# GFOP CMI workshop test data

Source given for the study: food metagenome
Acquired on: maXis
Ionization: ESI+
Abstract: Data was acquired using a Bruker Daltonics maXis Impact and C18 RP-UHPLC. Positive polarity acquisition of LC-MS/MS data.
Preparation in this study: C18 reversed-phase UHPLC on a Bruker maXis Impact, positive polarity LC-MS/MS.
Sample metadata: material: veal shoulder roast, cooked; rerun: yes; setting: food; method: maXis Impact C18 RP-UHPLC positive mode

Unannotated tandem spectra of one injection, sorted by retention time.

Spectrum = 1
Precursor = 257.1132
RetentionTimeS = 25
Mass,I [%]
257.112,91
241.093,11
240.087,100
212.103,3
192.064,3
184.074,4
149.023,30
126.078,16
125.071,60
125.001,4
123.055,3
111.056,4
110.061,3
109.051,15
108.045,99
104.107,4
86.099,7
82.066,10
80.049,4

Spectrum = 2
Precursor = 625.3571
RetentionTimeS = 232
Mass,I [%]
623.032,26
622.029,100
558.016,5
540.007,11
477.991,5

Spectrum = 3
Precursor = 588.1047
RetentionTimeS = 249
Mass,I [%]
570.329,13
569.831,17
531.558,15
436.250,18
413.251,15
340.186,23
317.146,17
283.138,20
256.129,33
227.175,24
227.102,48
200.182,14
200.138,16
199.181,86
199.108,24
186.123,45
169.098,51
141.103,69
129.102,100
86.097,63
84.082,18
70.067,19

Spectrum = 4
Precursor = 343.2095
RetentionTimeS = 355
Mass,I [%]
343.208,100
85.029,14

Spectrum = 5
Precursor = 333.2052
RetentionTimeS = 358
Mass,I [%]
333.207,16
331.008,5
288.159,19
150.061,7
149.060,100
105.035,18

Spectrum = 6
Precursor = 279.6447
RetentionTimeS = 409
Mass,I [%]
258.042,10
228.981,8
216.983,11
210.969,9
198.967,36
184.073,100
180.955,15
172.953,13
163.013,9
154.941,26
149.016,17
136.931,13
131.001,27
125.000,41
118.923,9
112.991,13
104.108,39
81.071,10

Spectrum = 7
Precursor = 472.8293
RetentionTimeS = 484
Mass,I [%]
333.195,27
289.160,24
180.956,17
177.111,44
144.076,28
133.085,100
102.069,19
89.061,57
85.103,27

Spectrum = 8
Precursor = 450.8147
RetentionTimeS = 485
Mass,I [%]
377.213,47
375.200,35
333.187,45
177.111,74
144.076,80
133.086,100
124.087,49
89.060,86
85.102,38

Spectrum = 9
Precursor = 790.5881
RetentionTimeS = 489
Mass,I [%]
790.589,7
788.618,11
185.076,7
184.073,100
177.112,5
133.085,10
89.059,4

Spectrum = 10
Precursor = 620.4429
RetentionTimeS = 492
Mass,I [%]
620.443,100
558.016,4
540.006,13
477.987,5
475.993,2
455.989,2
415.971,2
393.974,2

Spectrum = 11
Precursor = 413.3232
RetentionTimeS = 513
Mass,I [%]
413.324,100
339.217,2
184.072,18
124.999,2

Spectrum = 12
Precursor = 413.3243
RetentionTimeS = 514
Mass,I [%]
413.324,100
339.218,4
184.073,18
125.000,2

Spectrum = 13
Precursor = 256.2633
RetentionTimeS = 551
Mass,I [%]
256.262,100
238.252,16
97.090,5
84.082,16

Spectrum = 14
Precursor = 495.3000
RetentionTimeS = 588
Mass,I [%]
495.568,3
495.301,100
495.210,2
494.568,12

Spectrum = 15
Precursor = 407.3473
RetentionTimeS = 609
Mass,I [%]
264.266,14
262.252,4
185.074,5
184.073,100
125.001,11
86.096,4

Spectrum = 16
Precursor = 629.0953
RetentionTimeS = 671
Mass,I [%]
629.093,100
191.900,6
175.135,10

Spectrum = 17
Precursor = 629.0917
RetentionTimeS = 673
Mass,I [%]
629.095,100
467.305,5
438.282,6
351.232,5

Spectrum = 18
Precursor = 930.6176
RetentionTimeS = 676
Mass,I [%]
930.617,100
928.653,5
928.148,6
823.536,4
765.492,6
707.459,4
649.412,4
591.367,4
533.322,4
475.289,7
287.183,4
206.140,4
117.090,4
87.045,4

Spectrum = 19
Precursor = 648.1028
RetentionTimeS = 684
Mass,I [%]
648.104,100
447.284,7
337.107,13

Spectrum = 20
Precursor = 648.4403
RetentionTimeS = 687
Mass,I [%]
648.440,100
632.430,6
632.090,4
475.290,4
447.290,3
438.286,4
389.245,4
337.104,13

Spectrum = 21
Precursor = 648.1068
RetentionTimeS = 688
Mass,I [%]
648.101,100
632.411,4
496.332,4
452.282,4
409.778,4
337.106,5
273.189,4
176.067,4
135.001,4

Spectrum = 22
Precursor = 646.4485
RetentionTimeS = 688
Mass,I [%]
632.421,100
632.087,73
452.808,46
337.103,99

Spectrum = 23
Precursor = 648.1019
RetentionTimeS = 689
Mass,I [%]
648.100,100
632.755,4
632.424,4
632.093,5
621.415,4
533.333,5
496.321,3
467.314,7
438.279,5
409.264,5
337.104,6
135.007,5

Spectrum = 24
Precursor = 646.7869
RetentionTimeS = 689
Mass,I [%]
632.416,75
632.084,100
621.414,55
505.333,64
409.274,77
389.254,52
351.223,54
273.184,52

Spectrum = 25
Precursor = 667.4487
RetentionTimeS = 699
Mass,I [%]
667.443,100
651.771,6
651.436,6
591.365,6
510.318,5
475.292,4
380.750,5

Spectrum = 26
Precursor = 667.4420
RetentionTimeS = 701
Mass,I [%]
667.449,100
652.125,4
651.764,4
651.429,5
481.310,4
417.247,5
135.003,4

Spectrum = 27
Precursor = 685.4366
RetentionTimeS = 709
Mass,I [%]
685.436,100

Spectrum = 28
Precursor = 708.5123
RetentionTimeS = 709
Mass,I [%]
708.509,10
705.792,5
665.458,10
664.461,43
663.452,77
609.409,7
608.394,51
607.390,92
553.337,9
552.334,27
551.331,100
496.269,41
495.267,64
440.204,5
439.208,12
203.058,5

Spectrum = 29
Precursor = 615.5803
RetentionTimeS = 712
Mass,I [%]
615.580,100
135.000,2

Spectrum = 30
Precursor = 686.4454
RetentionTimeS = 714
Mass,I [%]
686.449,100
671.454,4
670.784,7
649.425,4
538.334,3
452.290,7
423.252,3
417.240,8
356.222,5
